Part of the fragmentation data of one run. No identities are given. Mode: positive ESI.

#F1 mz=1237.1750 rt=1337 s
strong (>30%): 1221.047 1203.063 1189.236 1188.600 1130.975 1115.068 1101.065
medium (5-30%): 1219.910 1205.137 1202.183 1190.650 1114.029 1100.109 1027.048 1026.045 1013.005 938.988
weak (<5%): 1179.885 877.097

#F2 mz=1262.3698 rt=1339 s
strong (>30%): 1245.335 1221.664 1214.127 1213.028 1208.084 1205.778 1204.385 1203.397 1172.836 1143.792 1109.082 1035.236 337.381 307.280
medium (5-30%): 1244.587 1210.681 1209.364 1202.314 1190.260 1181.649 1145.707 1087.312

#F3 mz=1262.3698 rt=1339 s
strong (>30%): 1245.242 1233.194 1215.291 1210.038 1207.181 1203.693 1201.705 1146.857 956.950
medium (5-30%): 1252.955 1244.105 1208.948 1204.714 1077.113

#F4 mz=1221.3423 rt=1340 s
strong (>30%): 1205.707 1204.828 1188.405 1187.310 1163.736 1162.699 930.430 700.094 355.073
medium (5-30%): 1177.878 1165.644 1119.949 1107.775 1083.197 1080.293 1079.041 919.502 906.746 887.697 618.376 504.148 429.064

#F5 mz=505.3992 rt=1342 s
strong (>30%): 496.891 487.491
medium (5-30%): 497.500 488.390 486.849 469.317 463.273 459.412 455.833 447.111 445.090 417.164 393.305 389.287 388.253 387.131 386.385 357.267 283.116 282.157 281.129 253.122

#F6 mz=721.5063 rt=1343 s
strong (>30%): 704.591 703.656 702.949 694.710 685.623 663.621 661.626 636.577 606.702
medium (5-30%): 686.495 684.997 662.735 660.955 623.635 605.260 603.196 595.368 576.605 575.551 547.341 465.403 463.372

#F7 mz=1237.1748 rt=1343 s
strong (>30%): 1220.199 1204.023 1202.259 1188.117 1114.037 1100.147
medium (5-30%): 1219.460 1218.501 1201.454 1179.721 1178.646 1177.223 1129.946 1128.963 1113.080 1099.175 1062.864 1026.090 1012.032
weak (<5%): 1135.292 877.928 758.055

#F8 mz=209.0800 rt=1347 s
strong (>30%): 191.012 166.962 149.004

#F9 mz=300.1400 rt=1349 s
strong (>30%): 283.215 282.104 254.013 240.146 229.197 211.213 188.177 137.145
medium (5-30%): 272.259 237.018 194.164 182.985 165.833

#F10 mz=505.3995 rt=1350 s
strong (>30%): 497.058 487.383
medium (5-30%): 488.194 486.306 469.540 463.299 461.267 460.314 447.380 446.734 445.204 423.145 419.950 389.115 370.872 329.277 263.315 253.134 175.070
weak (<5%): 437.036 420.840 387.078

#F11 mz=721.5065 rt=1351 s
strong (>30%): 644.592 464.215 451.762 404.063 403.084 306.882 278.295 210.871 189.157 99.897

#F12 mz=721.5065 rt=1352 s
strong (>30%): 704.563 703.619 702.503 694.693 663.348 661.603 660.907 636.302 606.574
medium (5-30%): 685.539 684.815 683.464 677.641 639.254 623.476 604.965 603.543 578.549 576.009 469.264 465.137 413.384

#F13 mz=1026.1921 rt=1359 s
strong (>30%): 728.924 594.937 534.970 460.952 400.985 221.084 149.045 147.066
medium (5-30%): 816.984 742.974 668.957 654.904 608.984 475.002 415.040 355.068 341.018 326.965 281.051 239.095 225.042 207.032

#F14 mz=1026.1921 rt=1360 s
strong (>30%): 993.053 905.095
medium (5-30%): 1009.154
weak (<5%): 817.124

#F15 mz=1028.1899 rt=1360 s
strong (>30%): 995.164
medium (5-30%): 1011.219 1010.429 907.150 906.220
weak (<5%): 833.141

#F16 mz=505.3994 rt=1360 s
strong (>30%): 501.466 461.181 451.181 418.268 337.873 331.064 282.214 282.092 260.308 243.795 133.041 128.954

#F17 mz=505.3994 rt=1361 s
strong (>30%): 497.127 487.422
medium (5-30%): 496.302 491.813 488.271 469.280 462.915 461.062 447.988 447.196 445.331 443.280 420.083 405.820 388.912 387.151 385.220 355.303 329.310 283.134 269.187 252.898

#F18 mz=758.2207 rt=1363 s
strong (>30%): 415.038 355.071 341.018 299.062 281.052 221.085 149.045 147.066
medium (5-30%): 429.089 416.038 360.030 359.029 356.071 344.977 342.019 326.967 300.063 282.052 267.000 225.044 222.085 207.033

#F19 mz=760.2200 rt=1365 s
strong (>30%): 417.035 343.016 342.018 341.018 299.062 283.048 282.051 281.051 221.084 149.045 147.066
medium (5-30%): 416.037 415.037 361.026 359.029 357.067 356.070 355.070 301.059 225.043 222.085 207.032

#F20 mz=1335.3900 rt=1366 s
strong (>30%): 1317.894 1297.659 1296.815 1291.598 1278.106 1276.273 1273.409 1263.641 1251.718 1219.558 1079.130 998.584 680.780 653.651
medium (5-30%): 1319.240 1316.976 1300.153 1274.978 1160.981 1080.647 909.039 789.592

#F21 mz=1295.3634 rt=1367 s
strong (>30%): 1261.568 1260.786
medium (5-30%): 1267.048 1259.901 1258.922 1180.396 727.122 651.977 503.150 431.209 430.164 429.334 415.890 371.155 356.209 355.279 341.063 324.982 281.072
weak (<5%): 1093.162 505.138

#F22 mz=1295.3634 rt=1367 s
strong (>30%): 1260.290
medium (5-30%): 1278.221 1258.980 1242.969 1210.977 1038.784 504.021 446.300 445.174 430.053 429.074 356.052 355.001 341.035 327.008 284.989 282.185 281.038
weak (<5%): 1037.056 947.951 726.105 369.200

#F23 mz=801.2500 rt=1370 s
strong (>30%): 783.846 782.957 765.141 741.916 697.551 549.340 548.478 547.669
medium (5-30%): 770.616 748.488 743.814 743.079 740.710 719.679 716.592 715.024 685.273 566.437 563.204 519.204 309.375 281.186

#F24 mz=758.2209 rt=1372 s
strong (>30%): 415.037 355.070 341.018 299.062 281.051 221.084 149.045
medium (5-30%): 475.004 429.088 359.029 344.976 326.966 285.010 266.999 239.095 225.043 207.032 147.066

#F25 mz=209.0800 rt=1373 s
strong (>30%): 191.030 167.019 149.022
medium (5-30%): 190.116

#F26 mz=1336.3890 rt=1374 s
strong (>30%): 1298.128 1278.151 1251.696 1247.423 1238.010 1177.803 1012.756 874.451 750.778
medium (5-30%): 1319.497 1302.873 1276.226 1274.222 1250.675 1220.981 1219.048 1171.551 1083.893 1036.720

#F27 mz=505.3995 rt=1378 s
strong (>30%): 440.887 380.748 321.672 147.038 128.953 111.114

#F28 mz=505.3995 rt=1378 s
strong (>30%): 497.513 496.806 487.357 445.337
medium (5-30%): 491.820 488.431 477.404 469.339 463.193 462.347 447.158 446.392 431.280 417.137 409.807 389.073 387.171 379.133 329.166 283.050 281.100 252.870

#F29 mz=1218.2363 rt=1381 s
strong (>30%): 1201.768 1200.805 1177.093 1161.663 1159.538 1158.762
medium (5-30%): 1214.296 1209.963 1190.012 1182.960 1181.804 1179.928 1175.219 1160.615 1136.689 1134.591 1115.430 1103.790 1092.216 909.241 640.448 591.455

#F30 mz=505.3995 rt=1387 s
strong (>30%): 497.143 487.356
medium (5-30%): 488.424 469.675 461.521 447.190 446.238 445.180 433.372 423.195 420.074 417.324 389.268 387.160 283.030 281.065 253.216 235.240 109.109
weak (<5%): 489.254 428.018 386.217

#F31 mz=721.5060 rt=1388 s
strong (>30%): 700.574 523.373 406.671 404.957 330.681 294.275 254.288 238.087 146.168 142.844 128.844 107.967 98.930

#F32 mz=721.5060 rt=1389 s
strong (>30%): 704.611 703.651 702.613 685.666 663.669 661.640 606.723
medium (5-30%): 694.533 686.639 677.500 676.182 662.730 647.358 636.506 623.714 606.107 605.177 469.338 465.435 464.364 443.100 309.210

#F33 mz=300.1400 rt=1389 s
strong (>30%): 283.347 282.099 263.901 254.280 240.091 222.106 196.232 118.094
medium (5-30%): 238.220

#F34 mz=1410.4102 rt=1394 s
strong (>30%): 1394.298 1393.192 1392.299 1390.803 1383.897 1375.370 1372.259 1359.006 1356.666 1326.351 1325.703 1243.138 1063.810 846.472 816.723 804.140 747.470 686.489
medium (5-30%): 1374.243 1125.647 1028.214 995.143

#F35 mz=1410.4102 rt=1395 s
strong (>30%): 1392.844 1391.964 1374.008 1368.213 1356.340 1352.722 1352.001 1349.769 1326.199 1325.047 1294.501 1278.916 1125.914 613.616
medium (5-30%): 1366.334 1362.690 1327.914 1133.843 1018.723 962.518 959.010 855.865

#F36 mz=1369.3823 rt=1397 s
strong (>30%): 1335.373 1334.504 503.164 429.203 355.109
medium (5-30%): 1351.306 1332.151 1096.939 1088.962 579.376 504.160 447.398 430.959 430.184 371.068 357.271 356.218 343.190 341.196 329.203 325.096 281.122

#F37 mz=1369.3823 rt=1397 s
strong (>30%): 1334.381 1333.543 429.248 355.087
medium (5-30%): 1332.552 1325.419 1316.618 1315.990 1311.462 1309.619 1147.860 986.513 964.312 652.669 577.277 503.371 446.211 430.159 359.077 356.085
weak (<5%): 282.046

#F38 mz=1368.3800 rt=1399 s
strong (>30%): 1333.322 1332.574 1331.320 1316.233 503.102 429.087 354.956 325.043
medium (5-30%): 1351.038 1317.449 1309.679 1272.680 1194.824 1105.492 1041.843 803.632 778.630 519.084 489.194 445.232 371.217 341.049

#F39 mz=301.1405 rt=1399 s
strong (>30%): 245.170 240.285 171.071
medium (5-30%): 284.687 282.708 273.235 265.041 243.076 241.081 227.071 219.143 199.045 155.925 139.101
weak (<5%): 263.125

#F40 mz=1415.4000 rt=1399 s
strong (>30%): 1398.125 1381.908 1378.818 1368.512 1362.277 1359.978 1358.050 1357.074 1352.669 1282.516 1140.844 1042.469 933.175 816.062
medium (5-30%): 1412.450 1379.792 1341.496 1298.698 1286.608 1163.882 1096.197 864.547

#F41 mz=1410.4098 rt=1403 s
strong (>30%): 1402.055 1393.698 1391.623 1375.047 1372.991 1355.935 1353.501 1352.599 1351.096 1327.629 1295.516 1248.256 1122.904 697.074
medium (5-30%): 1372.154 1370.074 914.439 784.661

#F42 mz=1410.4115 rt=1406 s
strong (>30%): 1393.022 1391.813 1352.981 1351.344 1350.355 1328.650 1325.345 1215.564
medium (5-30%): 1384.073 1382.069 1374.148 1373.195 1372.197 1365.873 1364.239 1321.036 1293.607 1278.970 1270.907 1166.083 846.479 798.751

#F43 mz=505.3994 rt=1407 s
strong (>30%): 497.127 487.504
medium (5-30%): 488.448 486.678 473.413 469.312 463.260 447.287 446.195 445.179 412.934 389.111 388.323 387.191 371.168 329.390 321.297 291.329 283.114 253.075 235.252 225.136

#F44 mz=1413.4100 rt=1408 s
strong (>30%): 1395.982 1395.143 1377.244 1371.145 1368.261 1365.876 1355.889 1354.447 1330.812 1328.547 1312.211 1295.893 1214.512
medium (5-30%): 1369.128 1366.805 1363.094 1337.557 1316.732 1224.821 863.090 613.113 567.446

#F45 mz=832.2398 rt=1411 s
strong (>30%): 355.070 341.018 281.051 221.084
medium (5-30%): 429.089 415.037 400.985 359.029 326.966 299.062 285.010 266.999 239.095 225.043 207.032 149.045 147.066
weak (<5%): 344.977

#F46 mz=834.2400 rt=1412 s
strong (>30%): 357.068 356.070 355.070 341.017 281.051 221.084 149.045 147.066
medium (5-30%): 417.036 416.037 415.037 343.016 342.018 299.062 285.010 283.048 282.052 266.999 225.043 223.081 222.085 207.032

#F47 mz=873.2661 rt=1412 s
strong (>30%): 309.279
medium (5-30%): 310.282

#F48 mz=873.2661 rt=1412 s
strong (>30%): 309.226
medium (5-30%): 856.623 855.666 854.815 837.597 815.576 813.654 812.569 688.599 687.698 310.289
weak (<5%): 827.904 785.091 755.534 307.310

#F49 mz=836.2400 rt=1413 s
strong (>30%): 358.068 357.068 356.071 355.070 283.048 281.051 223.081 221.084 149.045
medium (5-30%): 417.034 359.068 343.015 342.017 341.017 301.060 300.064 299.061 282.051 268.997 267.000 222.085 147.066

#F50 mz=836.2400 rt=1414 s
strong (>30%): 358.036 357.065 356.070 355.071
medium (5-30%): 819.021 581.239 507.095 506.111 505.254 431.082 430.219 429.160 417.174 359.122 343.073 341.020 284.107 283.033 282.077 281.112 269.037 267.136

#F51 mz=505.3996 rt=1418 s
strong (>30%): 496.980 488.438 487.452 447.338 283.009
medium (5-30%): 486.464 469.429 455.525 446.673 445.376 431.316 421.214 417.059 392.819 388.796 387.063 365.002 357.398 341.092 329.288 281.097 253.089

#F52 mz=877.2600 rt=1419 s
strong (>30%): 828.912 711.375 680.184 608.966 607.900 566.060 397.113 385.336 373.319 312.304 309.286 286.281 97.040

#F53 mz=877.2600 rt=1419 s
strong (>30%): 860.689 859.708 858.768 841.683 840.822 795.710 787.762
medium (5-30%): 850.884 848.599 847.730 823.711 819.706 819.034 817.790 816.884 800.549 799.697 745.596 692.112 605.859 603.528 596.751

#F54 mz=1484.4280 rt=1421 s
strong (>30%): 1466.305 1433.145 1416.990
medium (5-30%): 1454.094 1443.489 1434.971 1427.583 1424.732 1421.850 1351.890 1347.724

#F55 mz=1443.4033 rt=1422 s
strong (>30%): 1409.192 1408.089 429.075
medium (5-30%): 1406.259 1391.882 1172.567 669.126 578.721 520.104 503.967 445.247 431.423 430.087 415.004 355.157 341.141
weak (<5%): 503.094 358.267 357.079 324.860

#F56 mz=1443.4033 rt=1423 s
strong (>30%): 1408.134 1407.204 1405.862 503.180 429.102 355.065
medium (5-30%): 1420.517 1408.757 1401.623 1398.221 1392.036 1391.332 1390.682 1325.531 651.276 504.232 445.069 430.056 356.071 342.143 341.004 325.206

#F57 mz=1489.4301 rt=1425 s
strong (>30%): 1471.845 1470.852 1458.981 1449.946 1431.069 1357.016 1331.874
medium (5-30%): 1453.249 1452.251 1451.145 1438.073 1403.573 1361.983 1355.055 1250.550

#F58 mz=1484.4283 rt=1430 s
strong (>30%): 1468.189 1450.187 1403.817
medium (5-30%): 1439.144 1428.157 1427.260 1400.321 1287.074 1273.461 1162.914 523.659
weak (<5%): 1432.397 1367.595

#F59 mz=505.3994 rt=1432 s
strong (>30%): 505.402 497.190 496.587 487.304 445.268
medium (5-30%): 488.500 469.305 463.210 461.279 447.305 446.095 431.327 421.038 415.849 389.910 389.061 387.162 385.960 363.005 329.079 280.976 252.981

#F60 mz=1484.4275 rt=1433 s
strong (>30%): 1467.258 1462.063 1451.260 1450.240 1449.293 1442.441 1426.269 1424.321 1368.637 1250.823 1203.118 1201.819
medium (5-30%): 1466.619 1427.165 1421.364 1403.144 1402.049 1381.472 1224.590 1180.535 938.025 387.344

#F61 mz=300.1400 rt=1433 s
strong (>30%): 283.360 282.163 240.024
medium (5-30%): 109.293

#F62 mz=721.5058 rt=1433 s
strong (>30%): 711.565 702.527 675.513 663.611 645.447 635.828 632.489 575.263 559.399 437.208 411.070 339.079 323.127 309.280 284.928 176.030 116.030 107.052 99.085 91.998

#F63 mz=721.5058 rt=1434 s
strong (>30%): 704.562 703.662 702.808 663.603 661.656 606.598
medium (5-30%): 713.201 694.543 686.660 685.745 662.615 660.749 657.793 647.523 636.533 631.671 623.684 595.538 575.563 559.621 469.422 443.330

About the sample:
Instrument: LTQ Velos ETD
Run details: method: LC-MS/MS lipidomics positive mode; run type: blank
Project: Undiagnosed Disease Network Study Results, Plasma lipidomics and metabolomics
